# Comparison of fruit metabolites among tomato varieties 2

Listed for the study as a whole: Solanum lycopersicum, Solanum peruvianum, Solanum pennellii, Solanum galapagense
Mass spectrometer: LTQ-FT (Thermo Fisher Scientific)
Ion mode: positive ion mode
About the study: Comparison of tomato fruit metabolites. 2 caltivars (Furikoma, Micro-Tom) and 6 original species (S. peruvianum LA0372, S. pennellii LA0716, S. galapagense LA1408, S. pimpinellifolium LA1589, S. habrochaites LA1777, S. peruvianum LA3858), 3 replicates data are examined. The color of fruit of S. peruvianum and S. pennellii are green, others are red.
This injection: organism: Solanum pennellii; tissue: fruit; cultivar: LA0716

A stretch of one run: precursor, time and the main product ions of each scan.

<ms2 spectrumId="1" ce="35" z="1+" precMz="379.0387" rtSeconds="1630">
<masses>309.929 310.943</masses>
<heights>31 100</heights>
</ms2>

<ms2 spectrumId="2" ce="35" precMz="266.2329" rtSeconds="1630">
<masses>138.039 166.071 167.155 174.082 201.963 203.108 209.137 221.014 222.212 223.198 238.055 238.934 249.044 257.958</masses>
<heights>3 14 10 6 48 3 5 4 8 4 100 2 40 5</heights>
</ms2>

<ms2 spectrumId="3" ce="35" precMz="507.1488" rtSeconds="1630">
<masses>345.124</masses>
<heights>100</heights>
</ms2>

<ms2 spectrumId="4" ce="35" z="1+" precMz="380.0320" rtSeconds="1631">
<masses>311.936</masses>
<heights>100</heights>
</ms2>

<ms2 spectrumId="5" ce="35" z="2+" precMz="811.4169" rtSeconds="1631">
<masses>666.138 667.086 680.245 680.930 722.814 723.468 728.223 736.748 737.553 788.499 793.738 802.158 1065.454 1066.474 1164.479 1165.527 1166.456 1222.539</masses>
<heights>14 6 46 14 12 5 4 100 34 19 12 4 4 7 7 18 5 8</heights>
</ms2>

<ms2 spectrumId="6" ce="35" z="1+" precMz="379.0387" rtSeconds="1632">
<masses>309.924 310.946</masses>
<heights>31 100</heights>
</ms2>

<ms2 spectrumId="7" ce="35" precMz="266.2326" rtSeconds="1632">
<masses>166.141 167.154 173.987 202.051 202.996 209.128 222.157 223.241 229.969 238.007 239.049 245.246 249.148 257.871</masses>
<heights>19 12 7 57 4 9 6 8 2 100 3 3 15 5</heights>
</ms2>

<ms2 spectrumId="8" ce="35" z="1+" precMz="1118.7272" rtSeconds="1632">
<masses>655.245 665.269 702.928 710.047 768.296 848.127 865.220 951.956 1002.338 1017.122 1093.497 1100.569</masses>
<heights>49 64 100 36 32 19 20 74 41 21 61 9</heights>
</ms2>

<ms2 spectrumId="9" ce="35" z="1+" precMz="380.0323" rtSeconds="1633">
<masses>311.969</masses>
<heights>100</heights>
</ms2>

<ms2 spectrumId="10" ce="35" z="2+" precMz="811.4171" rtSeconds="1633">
<masses>665.870 666.518 679.802 680.466 722.941 736.918 737.940 788.347 789.119 793.608 794.443 1065.365 1066.474 1164.544 1165.542 1166.633 1221.662 1222.584</masses>
<heights>3 6 8 38 15 100 4 13 6 8 3 3 6 7 16 5 3 5</heights>
</ms2>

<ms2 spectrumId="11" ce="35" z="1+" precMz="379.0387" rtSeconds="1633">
<masses>309.983 310.946</masses>
<heights>31 100</heights>
</ms2>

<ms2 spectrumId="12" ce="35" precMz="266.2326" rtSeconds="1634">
<masses>138.028 166.119 167.127 173.973 202.028 202.980 209.202 222.057 223.082 225.056 230.026 235.105 237.955 249.196 258.325</masses>
<heights>4 16 6 8 65 2 2 5 5 3 3 2 100 54 3</heights>
</ms2>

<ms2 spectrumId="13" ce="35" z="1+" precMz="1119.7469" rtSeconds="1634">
<masses>452.273 866.784 983.141 1020.379 1101.700</masses>
<heights>34 100 38 63 53</heights>
</ms2>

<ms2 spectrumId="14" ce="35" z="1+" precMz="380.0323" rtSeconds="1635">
<masses>311.968</masses>
<heights>100</heights>
</ms2>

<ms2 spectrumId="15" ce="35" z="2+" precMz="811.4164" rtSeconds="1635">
<masses>308.175 666.215 680.404 681.452 722.978 727.874 728.656 736.450 737.170 788.513 793.668 995.470 1065.517 1066.409 1164.477 1165.488 1166.452 1222.437</masses>
<heights>3 12 64 4 15 4 3 23 100 23 9 4 3 7 8 21 6 7</heights>
</ms2>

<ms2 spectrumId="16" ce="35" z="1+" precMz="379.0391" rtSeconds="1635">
<masses>309.978 310.954</masses>
<heights>30 100</heights>
</ms2>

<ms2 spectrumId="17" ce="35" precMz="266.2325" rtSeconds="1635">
<masses>119.120 166.133 167.159 174.014 201.989 203.193 209.129 222.249 223.089 225.166 230.255 237.961 245.136 249.177 257.320</masses>
<heights>2 11 5 10 51 4 3 6 2 2 2 100 3 52 5</heights>
</ms2>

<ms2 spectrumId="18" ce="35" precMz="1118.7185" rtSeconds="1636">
<masses>421.213 596.523 652.409 736.364 785.148 795.213 796.029 938.512 1074.767 1091.985</masses>
<heights>26 25 13 67 45 24 100 26 15 15</heights>
</ms2>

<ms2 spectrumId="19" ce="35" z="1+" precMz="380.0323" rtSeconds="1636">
<masses>311.954</masses>
<heights>100</heights>
</ms2>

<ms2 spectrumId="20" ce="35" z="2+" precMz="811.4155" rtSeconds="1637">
<masses>665.941 666.659 680.389 722.826 723.512 728.121 736.944 737.908 788.518 793.285 793.938 802.127 1066.569 1164.525 1165.550 1166.557 1221.686 1222.581</masses>
<heights>4 11 45 11 4 7 100 4 20 6 4 4 7 7 14 5 3 5</heights>
</ms2>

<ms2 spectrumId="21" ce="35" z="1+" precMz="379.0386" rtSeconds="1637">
<masses>309.979 310.974</masses>
<heights>32 100</heights>
</ms2>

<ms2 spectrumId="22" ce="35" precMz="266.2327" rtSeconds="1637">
<masses>119.054 166.101 167.117 174.073 201.998 203.026 222.246 237.969 239.077 249.238 250.947 254.061 257.739</masses>
<heights>2 15 7 4 54 5 5 100 3 37 3 2 8</heights>
</ms2>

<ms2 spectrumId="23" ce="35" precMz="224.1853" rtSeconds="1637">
<masses>151.143 178.133 183.055 189.166 190.173 196.158 197.033 198.943 200.904 206.249 207.160 208.068 210.146</masses>
<heights>4 8 75 2 2 4 7 3 4 10 100 88 6</heights>
</ms2>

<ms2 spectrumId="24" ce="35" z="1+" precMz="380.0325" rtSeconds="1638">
<masses>311.907</masses>
<heights>100</heights>
</ms2>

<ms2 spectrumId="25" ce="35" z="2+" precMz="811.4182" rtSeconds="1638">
<masses>665.730 666.442 680.362 722.783 723.459 728.147 736.338 736.965 738.043 788.523 793.508 1066.488 1164.526 1165.547 1166.584 1221.542 1222.505 1223.514</masses>
<heights>4 11 52 8 4 4 11 100 4 22 9 6 6 16 5 4 7 3</heights>
</ms2>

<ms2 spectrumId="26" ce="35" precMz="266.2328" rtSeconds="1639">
<masses>137.955 166.047 167.154 173.991 195.099 202.027 209.102 222.120 223.079 230.283 237.967 245.281 249.085 257.732</masses>
<heights>2 9 7 11 2 60 5 6 6 3 100 2 15 2</heights>
</ms2>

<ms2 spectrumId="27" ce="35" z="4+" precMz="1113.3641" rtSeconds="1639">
<masses>634.699 693.849 758.055 790.615 841.134 923.553 1038.329 1079.676 1094.258 1187.872 1384.954 1435.417 1467.826 1485.039 1485.720 1531.991 1534.736 1647.785</masses>
<heights>17 14 13 7 16 9 30 10 12 12 100 34 11 36 11 31 14 9</heights>
</ms2>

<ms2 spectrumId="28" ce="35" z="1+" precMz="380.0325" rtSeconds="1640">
<masses>311.911</masses>
<heights>100</heights>
</ms2>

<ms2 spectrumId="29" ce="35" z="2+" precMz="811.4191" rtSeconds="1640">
<masses>666.500 680.224 681.017 722.742 723.458 728.361 736.785 737.456 788.571 793.655 802.022 995.512 1065.459 1066.563 1164.408 1165.507 1166.593 1222.470</masses>
<heights>19 60 23 11 4 4 100 36 27 10 5 4 5 9 7 20 7 12</heights>
</ms2>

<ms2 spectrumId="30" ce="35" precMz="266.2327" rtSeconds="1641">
<masses>166.060 167.116 174.069 195.082 202.014 209.184 222.158 223.211 237.945 248.021 249.145 257.790</masses>
<heights>10 3 6 4 54 2 12 4 100 2 16 5</heights>
</ms2>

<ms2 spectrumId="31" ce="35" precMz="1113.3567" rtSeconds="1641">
<masses>621.084 626.277 634.795 691.245 693.987 732.624 740.882 757.838 758.606 781.742 784.642 790.487 840.963 1009.985 1023.571 1037.982 1061.513 1094.618</masses>
<heights>35 21 41 23 66 20 100 48 36 34 29 60 80 21 20 41 25 51</heights>
</ms2>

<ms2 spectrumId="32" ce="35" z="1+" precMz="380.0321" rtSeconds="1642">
<masses>311.952</masses>
<heights>100</heights>
</ms2>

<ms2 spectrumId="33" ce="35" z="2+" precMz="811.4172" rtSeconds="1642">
<masses>666.165 679.951 680.574 723.078 728.090 736.856 737.966 788.274 789.077 793.735 802.151 1065.412 1066.514 1164.459 1165.478 1166.448 1221.509 1222.505</masses>
<heights>10 19 29 10 5 100 5 14 7 6 4 4 6 8 14 4 4 7</heights>
</ms2>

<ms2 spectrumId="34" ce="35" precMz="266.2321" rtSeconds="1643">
<masses>137.950 166.018 167.064 174.128 195.209 202.066 222.018 223.134 230.144 237.936 238.932 248.288 249.178 257.863</masses>
<heights>4 11 9 6 2 51 4 6 3 100 4 5 10 6</heights>
</ms2>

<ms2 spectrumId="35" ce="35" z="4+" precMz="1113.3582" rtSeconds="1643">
<masses>691.435 693.959 741.037 790.509 841.175 1010.513 1094.888 1187.985 1245.125 1385.043 1385.784 1435.754 1436.387 1485.014 1485.779 1532.688 1534.216 1535.118</masses>
<heights>37 24 31 27 41 19 17 23 18 100 68 65 20 51 40 17 18 27</heights>
</ms2>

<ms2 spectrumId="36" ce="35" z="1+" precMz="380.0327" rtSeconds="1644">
<masses>311.088 311.971</masses>
<heights>4 100</heights>
</ms2>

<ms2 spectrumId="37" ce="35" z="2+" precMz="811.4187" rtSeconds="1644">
<masses>666.217 680.263 681.050 722.791 727.672 728.472 736.740 737.416 788.475 793.749 994.426 995.422 1065.387 1066.488 1164.622 1165.576 1166.543 1222.559</masses>
<heights>16 58 14 10 5 7 100 41 28 11 4 4 6 9 11 20 5 9</heights>
</ms2>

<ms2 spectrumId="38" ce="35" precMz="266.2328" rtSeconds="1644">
<masses>138.083 166.118 174.002 174.887 195.165 202.024 203.098 206.056 223.278 230.011 237.971 245.199 248.144 249.164 257.872</masses>
<heights>4 10 6 3 4 60 7 2 3 2 100 2 11 42 4</heights>
</ms2>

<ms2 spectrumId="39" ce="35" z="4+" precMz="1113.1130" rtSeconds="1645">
<masses>724.331 740.673 741.602 748.869 758.165 840.757 1009.418 1094.528 1155.699 1166.049 1187.555 1244.188 1268.471 1384.643 1435.126 1467.422 1484.917 1534.099</masses>
<heights>15 21 11 22 19 18 10 25 10 10 24 12 12 100 44 42 43 9</heights>
</ms2>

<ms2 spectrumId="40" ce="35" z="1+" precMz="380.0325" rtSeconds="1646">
<masses>311.947</masses>
<heights>100</heights>
</ms2>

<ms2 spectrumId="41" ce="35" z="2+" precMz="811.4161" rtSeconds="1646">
<masses>666.191 679.899 680.542 722.785 736.706 737.446 788.292 789.046 793.213 794.021 801.677 1065.468 1066.468 1164.542 1165.524 1166.470 1221.537 1222.514</masses>
<heights>15 18 48 12 100 27 15 5 6 7 4 6 6 11 16 5 5 7</heights>
</ms2>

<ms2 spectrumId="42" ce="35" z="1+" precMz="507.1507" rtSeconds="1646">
<masses>345.132</masses>
<heights>100</heights>
</ms2>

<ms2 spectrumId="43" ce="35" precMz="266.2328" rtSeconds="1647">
<masses>138.107 166.067 167.113 173.936 175.006 202.088 203.103 222.187 223.081 238.064 239.109 248.972 252.140 258.198</masses>
<heights>3 12 4 4 3 55 5 5 6 100 4 30 2 5</heights>
</ms2>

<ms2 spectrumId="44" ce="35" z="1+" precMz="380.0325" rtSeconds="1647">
<masses>311.907</masses>
<heights>100</heights>
</ms2>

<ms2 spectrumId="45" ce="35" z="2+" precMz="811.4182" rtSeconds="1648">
<masses>666.199 666.980 680.231 680.873 723.030 728.036 736.784 737.452 788.493 793.969 802.188 1065.457 1066.417 1164.527 1165.508 1166.490 1221.727 1222.559</masses>
<heights>13 3 45 15 16 7 100 29 23 9 6 4 7 9 20 6 4 7</heights>
</ms2>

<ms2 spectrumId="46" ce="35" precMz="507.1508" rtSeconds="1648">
<masses>345.146</masses>
<heights>100</heights>
</ms2>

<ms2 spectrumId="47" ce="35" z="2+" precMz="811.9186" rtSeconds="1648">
<masses>666.585 680.349 681.059 723.226 728.141 736.659 737.464 738.434 788.985 794.149 802.415 995.510 1066.477 1067.510 1164.542 1165.479 1166.469 1223.478</masses>
<heights>15 29 33 16 5 34 100 4 29 12 3 5 5 5 5 11 14 7</heights>
</ms2>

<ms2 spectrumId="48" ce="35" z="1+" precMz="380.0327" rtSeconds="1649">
<masses>311.967</masses>
<heights>100</heights>
</ms2>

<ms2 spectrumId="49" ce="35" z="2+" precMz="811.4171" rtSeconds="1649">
<masses>666.227 680.392 681.442 723.015 728.082 736.940 737.906 788.561 793.595 802.111 995.403 1065.389 1066.464 1164.458 1165.513 1166.523 1221.725 1222.569</masses>
<heights>10 60 3 13 6 100 5 21 7 4 4 4 7 8 19 5 4 9</heights>
</ms2>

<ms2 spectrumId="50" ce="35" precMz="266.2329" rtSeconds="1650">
<masses>138.108 166.123 167.068 173.965 195.000 202.101 202.961 221.195 222.182 223.110 238.071 239.060 249.176</masses>
<heights>3 13 6 10 4 45 4 2 8 2 100 3 34</heights>
</ms2>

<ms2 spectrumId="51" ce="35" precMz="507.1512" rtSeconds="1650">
<masses>345.174</masses>
<heights>100</heights>
</ms2>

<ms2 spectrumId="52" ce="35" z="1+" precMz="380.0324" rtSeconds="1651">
<masses>311.979</masses>
<heights>100</heights>
</ms2>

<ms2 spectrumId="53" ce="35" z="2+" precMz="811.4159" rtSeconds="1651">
<masses>665.818 666.614 679.819 680.514 722.470 723.212 736.447 737.079 788.225 788.951 793.200 794.018 1065.414 1066.433 1164.524 1165.533 1221.507 1222.552</masses>
<heights>8 16 26 56 9 12 67 100 22 8 7 8 8 6 17 22 7 10</heights>
</ms2>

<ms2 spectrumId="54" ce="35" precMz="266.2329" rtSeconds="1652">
<masses>138.061 166.150 167.103 173.995 194.959 202.092 203.158 222.189 223.156 230.238 237.972 238.953 245.235 248.216 249.064 251.133</masses>
<heights>3 16 8 7 3 55 3 7 3 3 100 4 4 8 39 2</heights>
</ms2>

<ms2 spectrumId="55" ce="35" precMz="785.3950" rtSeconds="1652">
<masses>338.944 429.166 461.266 479.299 549.465 551.389 605.067 623.256 639.341 694.885 707.145 711.682 741.226 749.197 750.502 753.454 767.040 768.011</masses>
<heights>17 19 25 22 34 16 15 96 18 52 21 47 60 37 16 29 100 48</heights>
</ms2>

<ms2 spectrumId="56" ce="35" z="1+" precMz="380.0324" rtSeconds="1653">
<masses>311.943</masses>
<heights>100</heights>
</ms2>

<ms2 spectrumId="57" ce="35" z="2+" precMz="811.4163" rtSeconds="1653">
<masses>666.247 666.971 680.267 681.055 723.003 736.798 737.407 738.022 788.539 793.575 802.134 1065.469 1066.488 1164.512 1165.527 1166.647 1221.561 1222.482</masses>
<heights>12 9 51 18 16 100 35 6 26 8 3 4 6 8 20 6 5 8</heights>
</ms2>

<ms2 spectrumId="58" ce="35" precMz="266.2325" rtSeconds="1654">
<masses>138.090 166.145 167.124 174.089 195.043 202.070 222.222 223.034 238.099 249.055 257.051 257.830</masses>
<heights>4 16 6 7 3 57 6 6 100 42 2 5</heights>
</ms2>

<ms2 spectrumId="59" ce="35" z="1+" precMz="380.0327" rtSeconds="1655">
<masses>311.964</masses>
<heights>100</heights>
</ms2>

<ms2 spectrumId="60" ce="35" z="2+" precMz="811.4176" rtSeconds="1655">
<masses>666.211 680.421 722.816 723.581 728.237 736.752 737.491 788.451 793.946 801.933 1065.444 1066.582 1164.560 1165.590 1166.579 1221.525 1222.518 1223.491</masses>
<heights>13 73 14 4 5 100 39 23 6 4 4 7 8 22 8 4 9 4</heights>
</ms2>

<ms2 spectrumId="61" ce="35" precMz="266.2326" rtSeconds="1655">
<masses>166.070 167.199 174.105 195.056 202.060 203.113 222.236 223.151 237.997 238.981 245.979 248.157 249.209</masses>
<heights>11 7 6 3 52 4 9 3 100 4 2 5 25</heights>
</ms2>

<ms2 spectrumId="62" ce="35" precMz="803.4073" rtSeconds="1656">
<masses>364.192 420.396 650.663 658.767 665.994 672.750 715.248 715.950 722.285 728.352 729.222 729.901 737.278 771.232 780.683 785.210 786.069 788.950</masses>
<heights>9 9 13 12 23 30 16 19 8 25 100 26 63 8 39 18 27 37</heights>
</ms2>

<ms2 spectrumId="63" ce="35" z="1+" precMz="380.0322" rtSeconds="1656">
<masses>311.945</masses>
<heights>100</heights>
</ms2>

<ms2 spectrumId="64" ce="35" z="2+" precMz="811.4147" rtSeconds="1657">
<masses>666.466 680.436 722.982 728.462 736.928 737.912 788.472 793.551 794.208 802.239 995.387 1066.465 1164.533 1165.508 1166.493 1221.644 1222.568 1223.529</masses>
<heights>12 49 15 4 100 5 19 5 4 3 2 5 7 15 4 2 6 3</heights>
</ms2>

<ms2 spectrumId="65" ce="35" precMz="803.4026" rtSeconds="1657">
<masses>424.149 572.402 629.914 658.950 673.032 680.641 714.227 715.836 728.391 729.315 729.926 737.332 738.300 753.052 759.139 785.050 786.958 788.924</masses>
<heights>7 10 16 21 46 17 14 32 11 30 35 100 14 17 9 7 9 47</heights>
</ms2>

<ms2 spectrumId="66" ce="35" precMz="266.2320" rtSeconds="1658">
<masses>138.115 166.140 167.068 174.168 195.111 201.982 222.095 222.942 238.044 239.029 249.190 258.292</masses>
<heights>4 19 5 6 7 63 5 5 100 3 25 5</heights>
</ms2>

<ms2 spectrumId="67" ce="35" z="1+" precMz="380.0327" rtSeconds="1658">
<masses>311.959</masses>
<heights>100</heights>
</ms2>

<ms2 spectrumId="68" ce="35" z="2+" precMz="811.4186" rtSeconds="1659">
<masses>666.296 680.358 723.012 728.068 736.893 737.942 788.356 789.109 793.338 794.182 802.074 995.424 1065.500 1066.546 1164.557 1165.539 1166.553 1222.547</masses>
<heights>12 50 15 4 100 6 14 5 4 5 3 4 4 7 6 15 5 6</heights>
</ms2>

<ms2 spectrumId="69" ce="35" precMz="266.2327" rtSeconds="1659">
<masses>138.019 166.042 167.063 174.071 195.021 202.045 203.053 223.212 225.157 238.051 238.914 249.237</masses>
<heights>3 17 7 6 4 58 3 4 2 100 4 15</heights>
</ms2>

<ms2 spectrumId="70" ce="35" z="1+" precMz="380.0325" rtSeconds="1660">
<masses>311.947</masses>
<heights>100</heights>
</ms2>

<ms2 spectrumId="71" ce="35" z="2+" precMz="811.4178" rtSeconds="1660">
<masses>666.133 680.181 681.022 722.739 727.719 728.477 736.701 737.446 788.256 788.899 793.699 1065.420 1066.497 1164.481 1165.556 1166.630 1221.487 1222.551</masses>
<heights>13 54 13 15 4 4 100 23 15 6 8 7 6 13 16 4 5 8</heights>
</ms2>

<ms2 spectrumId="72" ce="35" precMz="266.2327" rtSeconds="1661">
<masses>138.129 166.145 167.117 174.053 175.099 194.951 202.069 222.175 223.096 230.030 237.982 249.155</masses>
<heights>5 10 5 7 2 3 63 4 3 4 100 53</heights>
</ms2>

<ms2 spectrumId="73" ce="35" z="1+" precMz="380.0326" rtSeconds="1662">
<masses>311.097 312.001</masses>
<heights>5 100</heights>
</ms2>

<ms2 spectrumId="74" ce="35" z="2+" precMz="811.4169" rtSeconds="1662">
<masses>666.200 666.977 680.255 680.985 722.780 723.454 728.076 736.794 737.512 788.607 793.672 794.516 802.458 1066.519 1164.579 1165.523 1166.481 1222.473</masses>
<heights>14 7 59 18 17 5 9 100 41 28 15 6 4 10 7 19 6 7</heights>
</ms2>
